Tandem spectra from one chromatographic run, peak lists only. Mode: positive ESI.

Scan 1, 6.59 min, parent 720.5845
720.5900:100
184.0727:63
579.5245:22
639.4988:8

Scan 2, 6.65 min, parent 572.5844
572.5761:100
141.1622:21
555.4047:13
116.0769:7
221.1345:3
555.7531:3

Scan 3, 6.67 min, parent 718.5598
577.5209:100
578.5240:25
100.1116:17
95.0876:16

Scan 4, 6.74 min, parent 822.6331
184.0717:100
822.6382:17
86.0963:10
763.5325:8
182.1576:7
681.5751:4
387.2839:4
659.4870:3
682.5825:3
98.0987:3
810.6005:3

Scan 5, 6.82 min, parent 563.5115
563.5067:100
546.4485:16
331.2081:14
546.5312:12
313.2759:8
115.0181:7
282.2759:6
545.4658:4

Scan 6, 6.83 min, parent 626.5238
626.5150:100
141.0911:40
367.3390:31
121.1024:26
591.5284:25
341.2953:24
340.2898:21
327.2893:17
135.1141:17
465.2630:14
329.2435:13
255.0582:12
381.3005:10
325.2747:8
312.2673:5
338.2914:4

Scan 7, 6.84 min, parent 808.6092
184.0735:100
98.9821:17
185.0744:13
399.1776:13
667.5663:13
113.1317:12
625.5125:9
140.0680:5
385.2632:4

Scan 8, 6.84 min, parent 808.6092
808.5972:100
184.0721:34
511.4015:12
667.5930:9
453.0926:9
125.1323:8
530.4249:8
227.1288:7
646.6130:7
434.2191:5
749.5178:5

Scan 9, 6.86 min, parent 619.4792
313.2730:100
341.3035:88
537.4031:72
199.1319:62
602.5845:15

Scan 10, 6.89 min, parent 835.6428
776.5811:100
184.0749:83
777.5929:61
117.0882:54
185.0776:35
603.5322:22
220.1878:21

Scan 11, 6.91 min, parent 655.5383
311.2325:100
637.5930:93
240.2267:89
415.3150:68
638.6140:37

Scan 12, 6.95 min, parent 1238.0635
643.5239:100
617.5111:49
644.5244:15
229.1397:11
838.6139:9
431.0856:7
339.2904:4

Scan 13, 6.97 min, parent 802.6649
184.0732:100
104.9810:12
280.3004:12
185.0780:12
620.4674:9
699.3757:8
622.6005:7
784.6599:7
503.4763:7
661.6007:5
484.3823:5
104.1053:4
621.6018:4
356.0659:4

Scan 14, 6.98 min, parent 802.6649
184.0741:100
640.6252:18
661.6006:12
342.0122:10
535.4706:10
455.3152:9
185.0768:8
547.1169:8
253.2158:7
622.6229:5
205.1485:3

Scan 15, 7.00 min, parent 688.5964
671.5602:100
341.3067:68
369.3293:43
367.3207:37
287.2378:36
654.3981:32
267.2111:30
313.2654:29
359.2584:29
606.5091:28
342.3131:20
415.2384:19
171.1146:19
396.3593:18
368.3204:14
284.2117:12
672.5577:10
605.5176:10
314.2576:8
93.0693:5

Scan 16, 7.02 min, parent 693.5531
210.1478:100
300.2847:67
341.2957:54
600.1086:48
675.6448:40
394.3342:39
677.3625:34

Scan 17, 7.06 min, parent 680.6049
337.3280:100
117.0889:62
495.2650:28
171.1161:25

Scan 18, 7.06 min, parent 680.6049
133.0876:100
268.2534:52
385.2772:44
369.3486:30

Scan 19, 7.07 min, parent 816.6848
184.0736:100
185.0762:13
654.6405:7
798.6770:6
186.0745:5
86.0952:4
71.0732:4

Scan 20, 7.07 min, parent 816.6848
184.0728:100
654.6407:22
185.0777:21
86.0954:15
223.0641:9
577.5169:6
808.4774:5
655.6374:5
798.6786:5
98.9818:4
313.2707:4
636.6257:4
249.2214:3
675.5745:3

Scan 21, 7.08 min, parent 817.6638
184.0734:100
185.0750:17
655.6466:16
817.6516:16
124.9996:12
81.0690:9
429.0876:8
629.5568:6
637.6326:5
355.0677:5
677.5526:4
811.6591:3
149.1324:3

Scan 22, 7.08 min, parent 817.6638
184.0727:100
185.0759:77
446.3414:31
655.6415:24
637.6239:20
656.6512:11
654.6435:9
656.6169:8
799.6658:7

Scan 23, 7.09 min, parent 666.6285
631.5662:100
367.3212:66
339.2888:50
666.6381:20
632.5709:15
311.2559:11
368.3261:8
417.7627:7
395.3524:6
648.6268:6
311.2927:5
312.2563:5
97.1009:4
649.6358:4
77.0395:4
649.5811:4

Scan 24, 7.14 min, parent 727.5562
645.5445:100
646.5443:29
453.3591:6
100.1125:5
213.1218:5

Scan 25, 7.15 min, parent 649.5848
265.2717:100
264.2700:88
631.6212:41
121.1028:25
282.2805:21
60.0445:20
613.6132:16
367.3214:15
252.2665:12
283.2809:11
307.2664:10
253.2719:7
236.2357:7
237.2423:6
649.5817:4
601.5991:4
264.2299:4
273.2557:3

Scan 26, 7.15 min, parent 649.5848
631.6236:100
264.2705:19
265.2735:17
632.6273:9
282.2819:6
87.0451:6
311.2551:5
252.2735:5
632.5616:5
253.2702:4
367.3238:4
601.6085:4
630.6155:3

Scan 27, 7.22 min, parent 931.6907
931.6840:100
313.2727:45
554.4224:34
207.0261:30
723.4851:27
613.4905:20
161.1322:18
86.9079:18
578.5249:17
183.0980:17
159.1179:15
281.0557:5

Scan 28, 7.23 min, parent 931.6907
479.3652:100
597.4793:83
604.4494:70
606.5505:60
537.4114:40
599.5027:29

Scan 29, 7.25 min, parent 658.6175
658.6099:100
353.2087:27
228.1806:19
71.0847:15
133.0870:14
148.9510:12
383.3204:9
313.2758:5

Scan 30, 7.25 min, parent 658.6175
658.6103:100
83.0855:12
313.2688:7
500.2991:6
237.1676:3
174.1355:2

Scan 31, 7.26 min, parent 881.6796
881.6755:100
282.2801:43
550.4891:31
599.5046:19
526.4607:18
698.6208:12
551.4930:12
609.5054:7
597.4803:5

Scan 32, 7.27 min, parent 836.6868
836.6781:100
225.1610:37
565.4855:34
819.6487:26
591.4939:25
564.4725:23
573.4874:23
571.4786:22
619.4658:20
547.4734:19
597.4897:19
517.4303:19
541.4175:17
565.4230:16
801.4841:16
778.6046:15
549.4951:15
563.4741:14
545.4317:13
493.4489:12
233.1885:10
285.2221:9
552.5033:9
213.1648:4

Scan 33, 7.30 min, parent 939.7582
939.7617:100
575.5034:87
375.2916:46
577.5195:44
171.1179:37
280.2344:34
594.4595:32
97.0994:32
108.0882:28
904.7297:24
603.5349:24
384.2979:22
264.2425:22
553.4943:22
701.0546:21
620.4841:21
468.3106:19
601.9731:17
576.5153:16
383.3332:15
922.7900:11

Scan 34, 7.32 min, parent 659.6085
179.1165:100
355.2337:89
642.4950:52

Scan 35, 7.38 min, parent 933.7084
270.3127:100
89.0716:37
597.4791:35
281.1842:35
585.9016:26
788.6630:21

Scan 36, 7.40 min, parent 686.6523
686.6451:100
311.2986:21
626.3546:4

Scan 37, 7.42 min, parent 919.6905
919.6782:100
371.1010:33
603.5313:27
600.4970:23
598.4851:23
221.0856:20
620.5732:17
136.1221:13
619.5170:13
167.1078:12
647.5311:12
884.7650:11
599.5034:11
663.5025:10
747.4971:8
369.1204:8
459.3512:6
319.2293:5
640.4899:5
835.6880:3

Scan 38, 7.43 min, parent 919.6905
919.6813:100
600.5042:15
837.6625:12
286.2274:11
185.1307:9
133.0999:6
603.5282:4
902.7321:4
619.5078:3

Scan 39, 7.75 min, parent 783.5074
121.0499:100
663.4515:95
783.4972:45
607.3867:39
421.3083:20
608.3884:20
551.3257:20
509.4567:12
664.4600:6

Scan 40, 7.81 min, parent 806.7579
184.0737:100
550.5445:11
106.0835:10
203.1759:4

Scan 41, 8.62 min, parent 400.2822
127.0733:100

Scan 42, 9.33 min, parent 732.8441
732.8334:100
113.1311:40
715.5915:38
715.5196:30
120.9972:18
464.3108:14
463.3756:14

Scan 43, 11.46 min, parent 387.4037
91.0540:100
296.3318:73
133.0859:9

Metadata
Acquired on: 6560 Q-TOF LC/MS
Study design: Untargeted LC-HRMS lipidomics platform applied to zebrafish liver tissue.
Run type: pooled QC
Study: Lipidomics of zebrafish liver tissues
